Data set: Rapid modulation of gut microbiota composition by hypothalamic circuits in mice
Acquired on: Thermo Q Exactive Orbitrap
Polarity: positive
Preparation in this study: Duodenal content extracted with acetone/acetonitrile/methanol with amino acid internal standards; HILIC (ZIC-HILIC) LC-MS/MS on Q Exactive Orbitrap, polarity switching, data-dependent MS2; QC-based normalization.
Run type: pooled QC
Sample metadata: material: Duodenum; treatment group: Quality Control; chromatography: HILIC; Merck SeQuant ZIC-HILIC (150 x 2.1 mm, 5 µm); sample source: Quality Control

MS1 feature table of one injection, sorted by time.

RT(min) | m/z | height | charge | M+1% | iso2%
24.02 | 123.0553 | 7.2e5 | - | - | -
24.02 | 141.1135 | 5.0e5 | - | - | -
24.02 | 184.9855 | 4.7e5 | - | - | -
24.02 | 199.0012 | 1.9e5 | - | - | -
24.02 | 226.0120 | 1.8e5 | - | - | -
24.02 | 186.9810 | 1.8e5 | - | - | -
24.02 | 139.9879 | 1.7e5 | - | - | -
24.02 | 201.9757 | 1.5e5 | - | - | -
24.02 | 243.0021 | 9.0e4 | - | - | -
24.02 | 75.0998 | 9.0e4 | - | - | -
24.02 | 200.9967 | 8.3e4 | - | - | -
24.02 | 228.0074 | 8.2e4 | - | - | -
24.02 | 141.9833 | 6.0e4 | - | - | -
24.02 | 195.9935 | 4.4e4 | - | - | -
24.02 | 183.0099 | 4.2e4 | - | - | -
24.02 | 215.9836 | 3.9e4 | - | - | -
24.02 | 90.0942 | 3.6e4 | - | - | -
24.02 | 165.0509 | 3.6e4 | - | - | -
24.02 | 244.9975 | 3.0e4 | - | - | -
24.02 | 202.1550 | 2.9e4 | - | - | -
24.02 | 217.9793 | 2.9e4 | - | - | -
24.02 | 200.1393 | 2.7e4 | - | - | -
24.02 | 226.1647 | 2.6e4 | - | - | -
24.02 | 182.0222 | 2.6e4 | - | - | -
24.02 | 143.9586 | 2.5e4 | - | - | -
24.02 | 189.1022 | 2.5e4 | - | - | -
24.02 | 106.0395 | 2.4e4 | - | - | -
24.02 | 355.3397 | 2.4e4 | - | - | -
24.02 | 182.1540 | 2.3e4 | - | - | -
24.02 | 134.0634 | 2.2e4 | - | - | -
24.08 | 114.0629 | 1.5e5 | - | - | -
24.08 | 206.1540 | 2.7e4 | - | - | -
24.08 | 130.0975 | 2.6e4 | - | - | -
24.08 | 85.0761 | 2.5e4 | - | - | -
24.13 | 203.9711 | 6.0e4 | - | - | -
24.13 | 140.0706 | 5.4e4 | - | - | -
24.13 | 211.9463 | 3.5e4 | - | - | -
24.18 | 121.0648 | 4.0e5 | - | - | -
24.18 | 114.0622 | 1.6e5 | - | - | -
24.18 | 292.2268 | 6.1e4 | - | - | -
